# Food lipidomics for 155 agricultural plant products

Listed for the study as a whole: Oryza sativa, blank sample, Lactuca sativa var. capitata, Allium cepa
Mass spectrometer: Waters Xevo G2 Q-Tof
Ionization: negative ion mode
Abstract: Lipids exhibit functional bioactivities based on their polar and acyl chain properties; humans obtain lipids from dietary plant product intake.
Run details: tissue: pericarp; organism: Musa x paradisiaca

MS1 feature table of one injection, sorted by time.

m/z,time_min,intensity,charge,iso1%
141.866,0.06,3.0e2,-,-
125.871,0.06,5.0e2,-,-
162.841,0.06,8.1e2,-,-
341.910,0.06,2.4e2,-,-
162.981,0.06,2.0e2,-,-
206.972,0.07,5.8e2,-,-
134.864,0.07,4.9e2,-,-
303.947,0.07,6.6e2,-,-
341.055,0.08,4.7e2,-,-
257.818,0.08,3.8e2,-,-
102.948,0.08,2.5e2,-,-
125.876,0.09,3.7e2,-,-
107.026,0.09,5.3e2,-,-
142.882,0.09,2.0e2,-,-
206.968,0.10,4.0e2,-,-
141.866,0.11,4.7e2,-,-
257.822,0.11,3.8e2,-,-
144.881,0.12,3.6e2,-,-
168.883,0.12,3.0e2,-,-
252.992,0.12,1.9e2,-,-
339.911,0.12,1.9e2,-,-
255.819,0.12,6.1e2,-,-
263.888,0.12,2.8e2,-,-
214.877,0.13,4.1e2,-,-
303.933,0.13,2.3e2,-,-
178.974,0.14,5.7e2,-,-
324.710,0.14,2.4e2,-,-
210.950,0.14,6.0e2,-,-
168.888,0.14,4.5e2,-,-
299.870,0.14,2.1e2,-,-
122.891,0.15,2.3e2,-,-
341.913,0.15,2.1e2,-,-
134.037,0.15,1.9e2,-,-
109.038,0.16,5.1e2,-,-
132.867,0.16,3.3e2,-,-
189.858,0.17,6.2e2,-,-
257.818,0.17,5.5e2,-,-
303.939,0.17,3.0e2,-,-
160.842,0.17,7.2e2,-,-
125.868,0.17,6.0e2,-,-
164.832,0.17,4.7e2,-,-
106.038,0.17,1.8e2,-,-
199.803,0.17,4.4e2,-,-
168.885,0.18,2.5e2,-,-
141.018,0.19,2.9e2,-,-
137.007,0.19,2.0e2,-,-
259.818,0.19,4.8e2,-,-
195.808,0.20,6.9e2,-,-
261.889,0.20,4.6e2,-,-
256.949,0.20,3.1e2,-,-
257.813,0.20,2.2e2,-,-
167.885,0.20,2.9e2,-,-
253.003,0.20,2.4e2,-,-
189.859,0.21,5.2e2,-,-
132.862,0.22,2.6e2,-,-
160.048,0.24,3.0e2,-,-
119.032,0.26,6.4e2,-,-
305.070,0.26,2.8e2,-,-
158.975,0.29,6.6e2,-,-
146.021,0.29,4.8e2,-,-
144.878,0.29,3.5e2,-,-
123.048,0.29,2.8e2,-,-
424.224,0.33,4.0e2,-,-
693.162,0.33,3.1e2,-,-
700.208,0.33,2.9e2,-,-
447.223,0.36,5.5e2,-,-
134.035,0.36,2.1e2,-,-
911.259,0.37,6.8e2,-,-
320.715,0.38,5.1e2,-,-
163.028,0.38,3.6e2,-,-
289.074,0.39,4.7e2,-,-
153.092,0.39,4.0e2,-,-
102.948,0.40,4.7e2,-,-
187.858,0.41,5.4e2,-,-
278.736,0.41,3.2e2,-,-
180.902,0.41,2.6e2,-,-
107.024,0.41,2.0e2,-,-
190.929,0.41,5.6e2,-,-
136.864,0.41,4.1e2,-,-
109.041,0.42,8.0e2,-,-
252.997,0.42,3.0e2,-,-
214.883,0.42,2.6e2,-,-
153.900,0.42,3.9e2,-,-
189.852,0.43,5.7e2,-,-
141.866,0.43,3.6e2,-,-
148.052,0.43,2.3e2,-,-
125.871,0.44,2.7e2,-,-
162.838,0.44,4.0e2,-,-
143.864,0.44,2.0e2,-,-
138.029,0.44,1.8e2,-,-
146.967,0.45,1.9e2,-,-
132.866,0.45,3.6e2,-,-
287.075,0.46,3.5e2,-,-
197.808,0.46,6.4e2,-,-
261.886,0.46,3.8e2,-,-
160.841,0.47,7.7e2,-,-
144.881,0.47,2.5e2,-,-
168.888,0.47,2.4e2,-,-
322.714,0.47,6.6e2,-,-
142.882,0.48,3.8e2,-,-
142.877,0.49,4.0e2,-,-
324.705,0.49,3.1e2,-,-
162.841,0.49,4.3e2,-,-
222.841,0.49,2.0e2,-,-
178.976,0.49,4.1e2,-,-
261.887,0.49,3.5e2,-,-
132.869,0.50,2.9e2,-,-
259.814,0.50,2.7e2,-,-
137.034,0.50,3.1e2,-,-
263.889,0.50,2.4e2,-,-
257.823,0.51,7.0e2,-,-
109.040,0.51,6.2e2,-,-
295.043,0.51,2.5e2,-,-
261.893,0.52,4.3e2,-,-
107.026,0.52,2.7e2,-,-
141.867,0.52,2.5e2,-,-
137.009,0.52,2.4e2,-,-
341.915,0.52,2.8e2,-,-
134.866,0.52,2.5e2,-,-
195.810,0.53,7.4e2,-,-
256.961,0.53,3.3e2,-,-
324.710,0.53,2.8e2,-,-
187.857,0.54,4.7e2,-,-
305.936,0.54,3.1e2,-,-
141.870,0.54,3.4e2,-,-
223.835,0.54,2.5e2,-,-
106.042,0.54,2.4e2,-,-
239.066,0.55,3.2e2,-,-
187.862,0.55,3.2e2,-,-
107.023,0.55,2.4e2,-,-
189.860,0.55,3.5e2,-,-
134.865,0.55,3.1e2,-,-
214.881,0.55,2.4e2,-,-
164.837,0.55,1.9e2,-,-
341.047,0.56,5.1e2,-,-
160.842,0.56,4.1e2,-,-
100.935,0.56,2.2e2,-,-
303.935,0.56,1.8e2,-,-
322.720,0.56,4.8e2,-,-
187.865,0.57,4.4e2,-,-
132.864,0.57,2.4e2,-,-
102.952,0.57,2.4e2,-,-
100.932,0.57,4.4e2,-,-
206.967,0.57,3.4e2,-,-
263.883,0.57,2.0e2,-,-
255.822,0.58,7.2e2,-,-
142.885,0.58,2.1e2,-,-
146.941,0.58,2.1e2,-,-
189.854,0.58,6.0e2,-,-
261.889,0.58,5.1e2,-,-
320.723,0.59,5.4e2,-,-
144.878,0.59,3.6e2,-,-
206.972,0.59,3.3e2,-,-
182.836,0.59,2.7e2,-,-
182.956,0.59,2.0e2,-,-
162.838,0.60,5.6e2,-,-
252.994,0.60,4.9e2,-,-
322.713,0.60,3.3e2,-,-
125.875,0.60,3.4e2,-,-
187.855,0.60,4.3e2,-,-
144.883,0.60,2.2e2,-,-
132.867,0.61,3.7e2,-,-
121.039,0.62,2.6e2,-,-
178.976,0.62,6.3e2,-,-
100.933,0.62,4.0e2,-,-
297.879,0.62,2.1e2,-,-
223.840,0.63,3.2e2,-,-
123.060,0.63,2.3e2,-,-
210.948,0.64,6.2e2,-,-
199.803,0.64,5.7e2,-,-
160.841,0.65,7.8e2,-,-
162.839,0.65,6.1e2,-,-
189.857,0.65,3.7e2,-,-
141.867,0.65,3.1e2,-,-
144.875,0.65,3.0e2,-,-
305.939,0.65,2.6e2,-,-
257.818,0.65,4.4e2,-,-
133.016,0.65,1.8e2,-,-
142.882,0.66,3.6e2,-,-
320.716,0.67,6.1e2,-,-
178.980,0.67,3.4e2,-,-
136.862,0.67,3.4e2,-,-
255.821,0.67,6.5e2,-,-
324.716,0.67,4.6e2,-,-
182.925,0.67,3.4e2,-,-
109.043,0.68,6.0e2,-,-
127.868,0.68,2.3e2,-,-
164.837,0.68,3.1e2,-,-
257.819,0.69,4.7e2,-,-
134.989,0.69,1.9e2,-,-
322.712,0.69,5.5e2,-,-
100.933,0.69,2.9e2,-,-
187.855,0.69,7.3e2,-,-
306.936,0.69,2.7e2,-,-
293.177,0.70,5.8e2,-,-
144.878,0.70,3.6e2,-,-
189.855,0.70,3.4e2,-,-
102.947,0.70,6.6e2,-,-
109.039,0.70,3.1e2,-,-
121.041,0.70,2.3e2,-,-
263.892,0.71,4.2e2,-,-
322.715,0.72,5.8e2,-,-
134.864,0.72,4.3e2,-,-
142.885,0.72,2.9e2,-,-
299.860,0.72,1.8e2,-,-
223.840,0.73,2.5e2,-,-
305.933,0.73,6.9e2,-,-
127.871,0.73,2.5e2,-,-
130.038,0.73,2.0e2,-,-
106.042,0.73,1.8e2,-,-
178.976,0.74,5.6e2,-,-
107.024,0.74,2.8e2,-,-
295.049,0.74,2.2e2,-,-
261.893,0.75,5.8e2,-,-
320.716,0.75,5.7e2,-,-
187.862,0.75,5.4e2,-,-
141.869,0.75,3.1e2,-,-
257.820,0.75,4.5e2,-,-
206.971,0.75,2.7e2,-,-
144.882,0.76,5.2e2,-,-
160.842,0.76,7.6e2,-,-
199.803,0.76,5.8e2,-,-
109.041,0.77,6.8e2,-,-
303.939,0.77,3.3e2,-,-
293.177,0.77,4.1e2,-,-
189.864,0.77,2.4e2,-,-
295.043,0.78,3.3e2,-,-
119.021,0.78,4.5e2,-,-
144.879,0.79,3.7e2,-,-
187.858,0.79,2.9e2,-,-
134.868,0.79,2.0e2,-,-
106.039,0.79,1.9e2,-,-
305.937,0.80,3.1e2,-,-
324.720,0.80,1.9e2,-,-
214.876,0.81,2.9e2,-,-
318.714,0.81,2.1e2,-,-
160.842,0.81,5.2e2,-,-
168.888,0.81,3.0e2,-,-
144.884,0.81,2.6e2,-,-
256.955,0.82,3.7e2,-,-
146.939,0.82,2.2e2,-,-
116.029,0.82,2.0e2,-,-
134.865,0.82,3.9e2,-,-
100.932,0.83,5.2e2,-,-
160.848,0.83,4.5e2,-,-
199.806,0.83,5.6e2,-,-
341.913,0.83,3.3e2,-,-
142.882,0.83,5.0e2,-,-
206.972,0.83,4.0e2,-,-
127.871,0.84,2.8e2,-,-
102.948,0.84,2.6e2,-,-
341.047,0.84,4.1e2,-,-
222.839,0.85,2.4e2,-,-
187.860,0.85,5.9e2,-,-
297.872,0.85,3.8e2,-,-
141.864,0.85,2.4e2,-,-
223.841,0.85,2.2e2,-,-
125.875,0.86,4.2e2,-,-
255.824,0.86,6.0e2,-,-
322.715,0.87,5.6e2,-,-
257.824,0.87,4.4e2,-,-
122.893,0.87,2.5e2,-,-
322.711,0.88,4.7e2,-,-
146.033,0.88,2.2e2,-,-
189.856,0.88,3.2e2,-,-
125.873,0.88,2.6e2,-,-
168.891,0.88,2.0e2,-,-
163.845,0.88,1.9e2,-,-
178.978,0.89,3.7e2,-,-
303.939,0.89,3.6e2,-,-
174.953,0.89,2.2e2,-,-
107.024,0.89,2.1e2,-,-
320.721,0.89,5.5e2,-,-
162.843,0.89,3.7e2,-,-
121.040,0.89,3.7e2,-,-
132.864,0.89,3.6e2,-,-
148.051,0.89,2.1e2,-,-
210.951,0.90,5.9e2,-,-
182.838,0.90,2.6e2,-,-
159.886,0.90,2.2e2,-,-
134.863,0.90,2.5e2,-,-
144.055,0.91,2.4e2,-,-
136.049,0.91,2.1e2,-,-
137.009,0.91,1.8e2,-,-
206.973,0.92,3.6e2,-,-
220.843,0.93,3.6e2,-,-
223.838,0.93,2.1e2,-,-
162.837,0.93,7.2e2,-,-
144.884,0.93,4.5e2,-,-
320.714,0.93,4.3e2,-,-
341.048,0.93,6.5e2,-,-
100.928,0.94,4.7e2,-,-
305.926,0.94,2.3e2,-,-
206.976,0.94,3.4e2,-,-
318.718,0.94,2.0e2,-,-
239.069,0.95,3.9e2,-,-
100.938,0.95,3.6e2,-,-
162.836,0.96,8.0e2,-,-
303.943,0.96,5.2e2,-,-
295.041,0.96,3.3e2,-,-
263.888,0.96,3.2e2,-,-
297.867,0.96,4.5e2,-,-
143.865,0.97,2.0e2,-,-
199.807,0.97,6.9e2,-,-
125.872,0.97,6.0e2,-,-
162.842,0.97,5.5e2,-,-
100.932,0.98,4.8e2,-,-
255.822,0.98,6.6e2,-,-
187.860,0.98,5.7e2,-,-
125.876,0.98,4.8e2,-,-
324.716,0.98,2.4e2,-,-
223.838,0.99,2.1e2,-,-
137.009,0.99,1.8e2,-,-
322.711,0.99,5.4e2,-,-
134.037,0.99,2.0e2,-,-
257.819,1.00,6.8e2,-,-
145.055,1.00,2.1e2,-,-
162.987,1.00,1.8e2,-,-
220.844,1.00,2.2e2,-,-
127.872,1.01,3.4e2,-,-
252.996,1.01,2.5e2,-,-
121.040,1.01,2.4e2,-,-
130.043,1.01,2.9e2,-,-
158.974,1.01,2.4e2,-,-
132.866,1.01,2.0e2,-,-
144.876,1.02,5.5e2,-,-
148.049,1.02,3.8e2,-,-
178.976,1.02,3.3e2,-,-
259.815,1.03,3.0e2,-,-
141.868,1.03,2.1e2,-,-
299.868,1.03,2.8e2,-,-
106.043,1.03,2.4e2,-,-
109.041,1.04,6.8e2,-,-
160.843,1.04,5.4e2,-,-
162.838,1.05,7.3e2,-,-
257.821,1.05,7.3e2,-,-
125.874,1.05,5.8e2,-,-
134.034,1.05,2.1e2,-,-
339.912,1.05,3.6e2,-,-
263.886,1.05,3.3e2,-,-
199.806,1.06,5.5e2,-,-
133.016,1.06,2.8e2,-,-
160.840,1.07,4.3e2,-,-
320.715,1.07,6.6e2,-,-
210.953,1.08,4.2e2,-,-
142.877,1.08,2.5e2,-,-
130.043,1.08,2.2e2,-,-
122.893,1.08,2.1e2,-,-
143.865,1.08,3.0e2,-,-
255.824,1.09,5.7e2,-,-
121.041,1.09,5.1e2,-,-
253.000,1.09,3.9e2,-,-
107.022,1.09,1.9e2,-,-
299.198,1.10,4.0e2,-,-
206.975,1.10,3.1e2,-,-
341.913,1.11,3.1e2,-,-
295.049,1.11,1.9e2,-,-
144.885,1.11,1.8e2,-,-
100.933,1.11,6.2e2,-,-
322.716,1.11,5.7e2,-,-
144.881,1.11,5.3e2,-,-
303.939,1.11,4.7e2,-,-
141.869,1.12,3.2e2,-,-
297.870,1.12,2.9e2,-,-
168.887,1.12,2.8e2,-,-
142.884,1.12,1.8e2,-,-
160.838,1.12,8.1e2,-,-
162.841,1.12,4.6e2,-,-
305.932,1.12,3.8e2,-,-
178.975,1.12,2.6e2,-,-
324.711,1.13,4.6e2,-,-
199.806,1.13,4.1e2,-,-
184.954,1.13,2.5e2,-,-
189.856,1.13,2.2e2,-,-
143.864,1.13,2.1e2,-,-
134.035,1.14,3.2e2,-,-
127.871,1.14,2.3e2,-,-
206.971,1.15,3.0e2,-,-
223.840,1.15,3.0e2,-,-
299.865,1.15,2.8e2,-,-
144.884,1.15,2.4e2,-,-
100.932,1.15,5.4e2,-,-
158.975,1.15,2.6e2,-,-
121.038,1.15,2.3e2,-,-
162.839,1.16,4.5e2,-,-
178.976,1.16,3.1e2,-,-
107.025,1.16,3.1e2,-,-
146.881,1.16,2.2e2,-,-
161.847,1.16,2.2e2,-,-
255.824,1.16,5.5e2,-,-
261.893,1.16,4.6e2,-,-
133.015,1.16,3.0e2,-,-
263.890,1.17,5.0e2,-,-
206.976,1.17,2.0e2,-,-
189.861,1.17,3.6e2,-,-
130.045,1.17,1.9e2,-,-
293.206,1.18,2.4e2,-,-
125.878,1.18,4.1e2,-,-
120.058,1.19,1.9e2,-,-
187.862,1.19,6.1e2,-,-
